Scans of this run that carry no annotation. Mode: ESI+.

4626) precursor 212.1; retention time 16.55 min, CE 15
#ProductMz,abundance %
53.9,36
72.6,18
78.0,24
79.0,18
135.2,29
135.2,49
154.1,22
157.0,21
159.1,27
176.1,21
182.1,25
190.7,100
196.1,34
201.9,31

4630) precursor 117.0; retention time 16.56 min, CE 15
#ProductMz,abundance %
50.3,42
60.8,51
61.6,46
63.3,32
63.5,39
75.9,39
82.9,40
83.9,58
86.1,38
89.1,36
97.9,41
108.6,100
109.8,42
110.4,36

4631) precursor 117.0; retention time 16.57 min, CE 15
#ProductMz,abundance %
52.9,51
57.2,46
62.1,92
65.1,100
70.3,44
79.7,38
90.1,69
90.9,36

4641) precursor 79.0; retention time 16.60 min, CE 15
#ProductMz,abundance %
55.4,40
55.9,26
57.2,100
57.2,73
57.3,30
57.4,82
63.6,37
63.9,85
66.1,37
74.1,43
76.4,40
79.1,43

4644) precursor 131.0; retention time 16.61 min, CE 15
#ProductMz,abundance %
57.6,60
58.1,45
74.5,42
75.0,48
79.1,45
79.7,68
89.7,41
91.1,100
94.3,39
95.3,47
96.8,71
118.2,48
120.4,42
125.5,42

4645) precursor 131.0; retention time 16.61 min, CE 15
#ProductMz,abundance %
63.0,28
65.8,65
66.7,100
69.7,53
79.0,58
113.0,74
131.0,48

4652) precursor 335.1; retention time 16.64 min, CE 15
#ProductMz,abundance %
138.9,100
139.9,22
140.9,12
157.0,26
159.0,14
163.0,18
165.0,18
177.0,12
191.0,15
201.0,16
219.0,43
227.9,14
261.0,10
261.1,42

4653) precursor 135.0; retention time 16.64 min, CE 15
#ProductMz,abundance %
56.4,46
74.5,31
77.1,43
84.2,33
92.3,100
107.0,67
111.1,39
111.2,56

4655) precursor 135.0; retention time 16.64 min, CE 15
#ProductMz,abundance %
77.8,100
104.5,19
110.0,61
119.0,54

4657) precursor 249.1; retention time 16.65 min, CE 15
#ProductMz,abundance %
58.1,49
66.0,41
66.8,69
71.1,49
78.3,61
89.1,50
92.4,53
93.6,54
97.4,54
142.0,42
166.9,42
172.1,43
185.4,100
199.1,73

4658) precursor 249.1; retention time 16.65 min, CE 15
#ProductMz,abundance %
68.8,78
122.7,35
142.6,50
142.7,36
144.1,49
152.8,43
163.1,36
168.4,50
180.3,32
191.6,31
208.9,31
241.9,45
244.1,34
249.1,100

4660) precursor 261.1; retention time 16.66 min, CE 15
#ProductMz,abundance %
59.0,83
60.3,88
68.6,100
80.0,68
89.9,66
105.2,66
105.6,61
109.8,77
123.5,64
131.5,79
150.1,87
162.9,68
227.1,65
241.9,73

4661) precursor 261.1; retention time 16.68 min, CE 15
#ProductMz,abundance %
79.0,92
103.0,65
123.0,65
135.0,62
140.0,62
149.0,100
162.1,49
181.0,54
189.0,65
219.0,49
246.1,57

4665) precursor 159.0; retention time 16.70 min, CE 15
#ProductMz,abundance %
55.9,45
57.3,45
59.3,48
68.1,39
69.5,100
83.6,38
87.0,35
102.1,52
104.4,78
113.0,55
121.1,35
124.6,61
144.6,55
149.5,75

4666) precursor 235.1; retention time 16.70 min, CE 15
#ProductMz,abundance %
87.0,19
110.1,28
125.0,24
138.9,100
147.0,56
147.0,33
152.0,24
152.1,25
158.0,29
163.0,45
164.1,21
165.0,19
208.2,24
235.1,29

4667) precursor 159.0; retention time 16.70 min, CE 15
#ProductMz,abundance %
63.0,38
73.0,25
79.2,23
89.0,29
92.6,27
96.8,31
108.1,42
113.0,100
115.0,47
120.0,24
124.4,35
127.0,40
143.1,28
145.4,47

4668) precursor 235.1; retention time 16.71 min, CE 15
#ProductMz,abundance %
102.8,80
113.9,71
121.1,51
121.2,37
121.9,44
123.0,52
138.9,94
139.2,35
149.0,33
149.4,53
157.0,80
165.0,35
183.0,73
191.0,100

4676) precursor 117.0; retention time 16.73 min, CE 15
#ProductMz,abundance %
53.5,100
62.6,28
63.2,29
68.2,43
68.3,29
71.1,39
76.6,33
85.8,37
88.7,50
96.0,24
96.9,27
97.9,80
104.7,24
113.1,43

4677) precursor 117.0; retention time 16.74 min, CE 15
#ProductMz,abundance %
83.7,100

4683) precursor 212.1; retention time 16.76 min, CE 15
#ProductMz,abundance %
55.5,46
61.4,73
66.2,44
82.3,70
89.1,57
90.4,47
95.1,100
105.1,49
118.9,54
127.6,63
138.3,60
142.5,46
164.8,87
173.2,66

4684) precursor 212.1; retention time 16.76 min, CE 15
#ProductMz,abundance %
61.3,17
64.4,20
73.1,18
79.0,14
100.1,15
100.2,100
104.0,14
118.3,19
138.9,20
140.9,14
161.7,16
176.1,16
187.8,28
207.4,14

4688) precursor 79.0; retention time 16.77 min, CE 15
#ProductMz,abundance %
51.7,27
51.7,23
56.5,100
57.3,28
57.6,44
58.7,23
62.2,31
64.2,24
65.1,70
66.5,24
72.2,21
77.4,23
78.9,44
79.2,25

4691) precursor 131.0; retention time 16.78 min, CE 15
#ProductMz,abundance %
56.5,47
60.8,49
62.6,36
71.7,28
72.4,27
79.2,64
84.9,100
95.1,29
106.7,42
112.0,88
119.1,29
124.7,44
128.5,32
130.7,42

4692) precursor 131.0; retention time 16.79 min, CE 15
#ProductMz,abundance %
85.8,52
105.0,100
107.2,65

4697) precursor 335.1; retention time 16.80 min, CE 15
#ProductMz,abundance %
105.0,21
123.0,39
138.9,100
141.0,23
157.0,38
163.0,31
196.0,15
203.0,17
219.0,39
261.1,27
262.1,26
274.5,15
287.3,24
306.0,17

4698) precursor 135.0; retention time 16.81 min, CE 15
#ProductMz,abundance %
79.0,38
95.0,100
111.5,32
132.9,33
135.0,27

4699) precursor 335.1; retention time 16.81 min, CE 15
#ProductMz,abundance %
138.9,100
139.9,13
157.0,24
159.0,14
163.0,19
165.0,22
191.0,15
201.0,15
203.0,16
219.0,31
220.0,14
261.1,47
262.1,13
321.1,12

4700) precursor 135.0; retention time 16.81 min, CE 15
#ProductMz,abundance %
50.6,24
65.3,31
68.6,28
71.9,100
80.5,72
103.2,69
106.1,37
125.7,38

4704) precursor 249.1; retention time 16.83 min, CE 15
#ProductMz,abundance %
61.4,54
63.3,100
68.9,81
69.7,65
72.9,48
74.1,97
111.2,44
117.2,41
119.5,59
181.7,48
188.3,56
192.8,44
228.9,74
231.6,65

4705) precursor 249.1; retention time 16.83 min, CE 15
#ProductMz,abundance %
77.4,12
92.0,11
101.1,21
117.0,25
138.9,23
160.1,15
179.1,27
191.0,14
199.4,100
210.7,15
212.4,45
218.9,17
240.3,20
249.1,33

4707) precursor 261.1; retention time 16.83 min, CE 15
#ProductMz,abundance %
61.8,91
64.1,94
77.9,50
79.7,65
91.6,52
99.0,100
110.0,57
114.0,49
126.0,52
128.2,51
198.9,61
211.5,50
223.1,48
252.9,50

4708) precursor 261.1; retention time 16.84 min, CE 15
#ProductMz,abundance %
69.0,50
78.2,48
79.0,100
95.1,62
118.0,36
123.0,49
135.0,36
136.0,62
136.2,73
156.7,37
163.0,55
197.9,75
239.1,46
243.1,39

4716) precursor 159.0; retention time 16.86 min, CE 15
#ProductMz,abundance %
51.5,79
63.6,32
64.5,31
69.2,39
70.0,34
85.8,39
87.7,31
105.4,33
105.7,100
135.8,55
139.8,63
143.9,32
148.4,54
159.0,60

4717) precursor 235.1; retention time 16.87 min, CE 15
#ProductMz,abundance %
104.0,59
116.0,35
118.0,35
120.3,28
138.9,30
138.9,100
139.9,33
157.0,31
159.0,40
159.4,32
166.9,26
192.8,31
208.8,24
230.9,23

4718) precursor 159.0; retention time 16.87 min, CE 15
#ProductMz,abundance %
53.0,30
57.2,26
89.0,44
89.0,33
102.1,26
103.0,44
113.0,55
117.0,100
118.0,28
123.3,51
127.0,41
131.4,41
132.0,38
159.0,83

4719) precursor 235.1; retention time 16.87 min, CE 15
#ProductMz,abundance %
65.7,62
80.1,19
80.6,26
87.0,39
123.0,54
138.9,49
139.0,23
139.9,82
140.9,100
144.2,19
193.4,19
207.0,28
219.0,24
220.1,21

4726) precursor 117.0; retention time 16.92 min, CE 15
#ProductMz,abundance %
53.1,34
54.4,78
55.2,27
55.5,40
68.6,29
70.5,46
77.4,30
78.0,41
79.3,100
83.9,43
92.0,32
107.3,56
110.2,50
112.0,27

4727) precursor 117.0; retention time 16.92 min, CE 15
#ProductMz,abundance %
57.8,20
58.7,31
70.6,100
70.9,40
80.8,40
96.9,40
107.6,20

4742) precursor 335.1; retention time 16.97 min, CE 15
#ProductMz,abundance %
87.5,24
99.1,22
119.5,32
138.9,100
139.9,24
159.0,22
163.0,23
201.0,25
203.0,26
212.8,27
219.0,41
220.0,31
261.1,38
261.6,32

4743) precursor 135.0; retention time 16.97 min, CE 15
#ProductMz,abundance %
50.9,10
64.7,10
65.0,12
80.0,13
89.3,17
110.0,17
117.0,12
122.7,100
125.5,29

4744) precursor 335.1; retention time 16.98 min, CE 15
#ProductMz,abundance %
56.4,18
123.0,87
138.9,100
140.9,21
141.0,24
157.0,21
163.0,34
165.0,23
191.0,22
201.0,20
219.0,82
261.0,46
261.1,33
268.4,25

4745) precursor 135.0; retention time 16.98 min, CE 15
#ProductMz,abundance %
79.0,37
98.3,100
112.1,48

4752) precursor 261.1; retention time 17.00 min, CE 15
#ProductMz,abundance %
53.6,65
56.7,84
65.3,34
74.6,100
107.2,78
119.8,35
138.9,50
150.5,34
154.4,99
160.1,32
177.4,38
187.7,35
210.7,49
221.0,41

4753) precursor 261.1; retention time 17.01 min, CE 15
#ProductMz,abundance %
79.0,65
95.9,34
124.1,100
130.6,49
135.0,31
141.2,44
156.0,30
168.1,44
184.6,90
193.0,75
210.2,37
221.0,38
229.9,38
250.4,30

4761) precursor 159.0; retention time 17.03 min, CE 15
#ProductMz,abundance %
58.8,58
60.3,45
68.5,52
71.3,45
74.0,65
89.6,53
101.5,60
105.3,55
115.9,98
122.1,58
124.5,58
124.7,89
129.0,76
135.4,100

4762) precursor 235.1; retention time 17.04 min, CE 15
#ProductMz,abundance %
71.2,31
78.7,39
84.6,100
97.7,16
103.6,24
109.7,57
113.0,38
124.3,27
138.6,22
138.9,31
141.0,16
157.0,17
214.9,19
224.0,19

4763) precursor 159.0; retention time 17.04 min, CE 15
#ProductMz,abundance %
67.3,33
71.8,100
86.3,82
101.0,31
106.6,29
113.0,31
113.0,37
115.0,35
127.7,45
129.0,74
129.2,29

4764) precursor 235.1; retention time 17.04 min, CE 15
#ProductMz,abundance %
69.2,83
69.9,22
115.0,30
124.9,43
126.9,24
136.1,53
138.9,100
141.6,32
157.0,17
177.1,24
184.5,30
195.0,33
197.1,17
229.7,26

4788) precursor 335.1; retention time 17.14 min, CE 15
#ProductMz,abundance %
123.0,63
138.9,100
140.9,22
158.4,20
159.0,28
163.0,22
165.0,44
179.0,22
191.0,29
201.0,18
201.0,21
219.0,59
221.0,20
261.1,24

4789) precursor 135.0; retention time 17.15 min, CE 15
#ProductMz,abundance %
56.0,12
63.0,10
78.9,15
83.6,100
86.5,26
91.3,15
93.0,14
124.6,16
135.0,13

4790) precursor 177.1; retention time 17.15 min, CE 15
#ProductMz,abundance %
61.2,100
65.3,7
79.0,13
87.0,12
98.0,14
102.0,14
103.0,7
117.0,26
118.0,7
129.4,7
130.2,11
131.0,10
138.1,13
159.0,25

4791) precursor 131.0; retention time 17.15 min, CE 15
#ProductMz,abundance %
79.0,100
80.6,36
120.0,66
120.9,41

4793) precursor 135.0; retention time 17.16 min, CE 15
#ProductMz,abundance %
57.9,49
63.0,81
71.2,100
79.0,46
107.0,54
111.1,61

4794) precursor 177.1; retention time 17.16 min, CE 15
#ProductMz,abundance %
63.0,16
79.0,20
79.0,41
87.0,63
103.0,57
105.0,25
105.0,17
113.0,39
117.0,39
118.0,53
122.1,51
129.0,40
159.0,100
170.3,31

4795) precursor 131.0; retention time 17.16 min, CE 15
#ProductMz,abundance %
52.3,32
54.3,100
97.6,8
107.0,11

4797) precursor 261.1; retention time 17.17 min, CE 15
#ProductMz,abundance %
54.2,56
66.3,66
83.8,74
84.5,53
118.0,74
123.0,82
138.9,53
145.7,60
152.6,52
174.5,95
183.0,52
185.0,58
188.1,70
207.2,100

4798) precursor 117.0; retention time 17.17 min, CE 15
#ProductMz,abundance %
55.6,24
55.7,100
75.0,5
86.0,19
99.4,5
102.3,8
106.6,21
110.4,12

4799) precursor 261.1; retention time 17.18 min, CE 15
#ProductMz,abundance %
70.1,27
104.0,56
123.0,43
133.0,28
171.1,28
177.0,31
203.1,35
204.1,36
208.9,100
219.0,27
227.1,41
232.2,45
244.1,31
257.0,68

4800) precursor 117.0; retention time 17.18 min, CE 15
#ProductMz,abundance %
80.3,100

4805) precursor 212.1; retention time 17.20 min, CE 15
#ProductMz,abundance %
52.3,75
63.2,66
78.8,45
87.6,99
88.4,60
96.0,44
108.1,82
111.3,63
140.7,52
157.5,52
164.0,44
166.2,100
170.1,50
179.0,49

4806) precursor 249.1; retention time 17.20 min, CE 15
#ProductMz,abundance %
50.7,28
59.2,42
61.8,87
63.8,100
78.0,47
104.2,39
104.5,22
131.0,41
139.0,22
165.0,21
166.9,24
235.4,24
246.9,34
249.1,42

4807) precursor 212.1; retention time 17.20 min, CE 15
#ProductMz,abundance %
52.8,100
68.1,14
77.0,18
79.0,13
91.2,10
107.0,11
122.9,11
125.0,11
133.1,22
142.1,14
170.1,8
171.1,24

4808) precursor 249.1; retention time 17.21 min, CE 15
#ProductMz,abundance %
57.0,10
57.1,100
88.1,15
90.2,12
232.1,35

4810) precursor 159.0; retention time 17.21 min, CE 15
#ProductMz,abundance %
74.4,66
87.3,53
88.6,74
91.4,49
98.2,41
106.4,52
110.2,60
124.4,54
131.0,51
133.1,47
137.1,58
140.4,49
141.0,100
153.0,42

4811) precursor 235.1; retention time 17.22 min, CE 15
#ProductMz,abundance %
84.1,82
89.7,39
124.0,62
138.9,100
140.0,72
165.0,52
182.2,32
195.0,45
196.0,31
202.4,44
210.0,59
227.9,44
230.0,56
235.0,72

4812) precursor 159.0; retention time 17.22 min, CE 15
#ProductMz,abundance %
63.0,43
68.1,26
79.0,41
97.0,36
103.0,83
103.4,100
113.0,48
115.0,77
117.0,26
118.2,26
129.0,31
140.7,53
141.0,81
159.0,39

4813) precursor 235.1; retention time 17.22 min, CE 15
#ProductMz,abundance %
75.6,28
125.1,46
130.1,22
135.0,31
138.9,21
138.9,100
139.9,46
139.9,20
140.9,18
142.9,59
182.2,26
194.1,25
219.0,26
235.1,59

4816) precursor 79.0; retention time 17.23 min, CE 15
#ProductMz,abundance %
51.8,46
52.2,100
53.4,62
54.8,44
59.3,56
60.0,75
60.2,46
64.2,98
66.1,43
67.7,49
69.2,51
69.5,49
71.9,67
76.8,56

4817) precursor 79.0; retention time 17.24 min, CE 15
#ProductMz,abundance %
54.1,26
54.7,100
55.4,10

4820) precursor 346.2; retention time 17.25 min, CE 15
#ProductMz,abundance %
68.0,16
77.0,34
123.0,22
138.9,38
143.7,14
163.0,11
165.0,12
201.0,15
218.9,13
219.0,48
261.1,26
315.3,12
315.9,12
346.2,100

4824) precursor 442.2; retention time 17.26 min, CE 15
#ProductMz,abundance %
78.5,48
92.3,33
94.9,35
96.9,23
99.3,25
102.9,30
135.0,37
159.0,100
173.0,32
231.3,27
246.5,34
375.6,53
395.9,23
428.5,25

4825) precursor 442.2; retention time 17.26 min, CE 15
#ProductMz,abundance %
79.0,64
105.0,12
135.0,56
149.0,17
150.1,11
157.0,14
159.0,100
240.9,18
249.1,13
338.3,16
357.8,11
363.1,11
391.0,12
393.4,26

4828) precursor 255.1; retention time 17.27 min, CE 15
#ProductMz,abundance %
78.5,47
78.8,49
79.5,86
94.8,73
113.1,46
125.3,100
138.9,81
147.9,94
148.2,49
153.0,60
157.0,50
213.0,66
232.9,74
245.0,44

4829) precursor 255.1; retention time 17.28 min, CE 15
#ProductMz,abundance %
54.3,100
59.2,37
79.0,57
82.0,31
89.0,30
138.9,99
140.9,29
141.9,37
157.0,29
158.9,28
178.3,28
195.0,31
201.1,33
202.1,33

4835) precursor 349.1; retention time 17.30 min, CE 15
#ProductMz,abundance %
63.8,61
85.0,47
115.7,58
123.0,73
136.7,48
138.9,100
153.7,66
156.3,48
163.0,81
164.9,69
201.0,78
261.1,87
269.6,70
311.1,46

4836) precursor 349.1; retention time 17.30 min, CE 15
#ProductMz,abundance %
97.1,26
123.0,100
125.0,41
133.3,29
134.0,24
136.1,24
138.9,77
177.0,27
191.0,52
201.0,83
219.0,25
261.1,62
263.0,34
336.1,24

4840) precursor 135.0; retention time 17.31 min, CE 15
#ProductMz,abundance %
56.4,51
58.3,40
73.3,61
78.4,82
81.3,38
86.1,33
93.5,51
105.0,100
107.0,89
107.8,49
108.1,42
129.2,60
135.1,56

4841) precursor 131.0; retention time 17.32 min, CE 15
#ProductMz,abundance %
79.0,83
105.0,84
113.0,100

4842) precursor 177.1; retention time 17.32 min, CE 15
#ProductMz,abundance %
87.0,19
87.0,30
103.2,21
105.0,43
113.0,25
115.0,37
117.0,68
129.0,43
130.0,15
131.0,24
131.0,16
135.0,52
142.0,15
159.0,100

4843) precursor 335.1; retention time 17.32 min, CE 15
#ProductMz,abundance %
123.0,22
138.9,100
139.9,15
157.0,20
159.0,17
163.0,18
165.0,14
177.0,13
191.0,13
201.0,17
203.0,11
219.0,18
219.0,32
261.1,41

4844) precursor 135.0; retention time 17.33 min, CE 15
#ProductMz,abundance %
67.3,8
69.4,100
121.0,5

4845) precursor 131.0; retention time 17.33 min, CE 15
#ProductMz,abundance %
51.0,45
52.0,100
62.6,63
69.9,32
79.0,73
113.0,45

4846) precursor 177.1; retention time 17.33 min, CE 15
#ProductMz,abundance %
77.0,27
79.0,100
87.0,20
89.0,28
100.7,19
103.0,54
114.0,18
115.0,27
117.0,94
129.0,34
134.0,25
141.0,38
159.0,73
160.0,19

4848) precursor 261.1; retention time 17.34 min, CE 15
#ProductMz,abundance %
61.8,40
74.9,25
79.8,100
99.1,31
123.0,26
130.5,25
130.5,28
133.2,25
136.9,51
147.2,26
180.5,41
187.8,87
249.4,29
256.5,38

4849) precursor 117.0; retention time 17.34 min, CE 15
#ProductMz,abundance %
57.2,12
71.4,14
78.9,10
83.2,32
103.0,9
110.4,13
117.2,100

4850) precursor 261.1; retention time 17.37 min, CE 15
#ProductMz,abundance %
69.0,74
79.0,38
80.0,27
116.1,33
138.9,100
141.1,26
147.0,65
163.0,36
183.3,36
185.0,49
196.1,38
217.1,48
247.1,27
250.9,31

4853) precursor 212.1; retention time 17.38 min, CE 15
#ProductMz,abundance %
55.4,62
58.7,39
62.3,40
69.4,41
79.2,40
84.9,51
98.8,100
117.6,43
118.5,56
144.4,54
157.0,40
159.0,53
162.2,41
168.1,45

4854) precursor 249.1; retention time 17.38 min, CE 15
#ProductMz,abundance %
74.2,100
86.3,10
94.1,8
107.7,11
126.0,24
136.0,9
156.1,13
157.0,13
157.2,15
157.3,12
161.0,13
177.0,20
232.1,9
249.1,19

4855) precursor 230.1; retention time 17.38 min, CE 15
#ProductMz,abundance %
79.0,46
79.1,87
89.1,33
100.1,41
115.0,43
127.0,40
138.0,53
142.0,41
159.0,90
187.1,59
188.0,36
191.5,49
224.3,100
230.1,46

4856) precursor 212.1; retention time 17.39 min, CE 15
#ProductMz,abundance %
74.1,8
101.0,16
103.0,17
111.6,100
120.9,10
121.0,10
129.1,8
138.9,44
149.8,17
155.9,8
171.1,11
176.1,15
177.1,8
184.6,12

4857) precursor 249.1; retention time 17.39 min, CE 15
#ProductMz,abundance %
60.2,80
101.0,86
150.1,54
151.1,64
175.1,38
188.1,100
208.1,52
211.1,40
215.0,38
222.2,38
237.2,52
239.2,46
249.1,54
249.1,34

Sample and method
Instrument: Waters SYNAPT G2-S
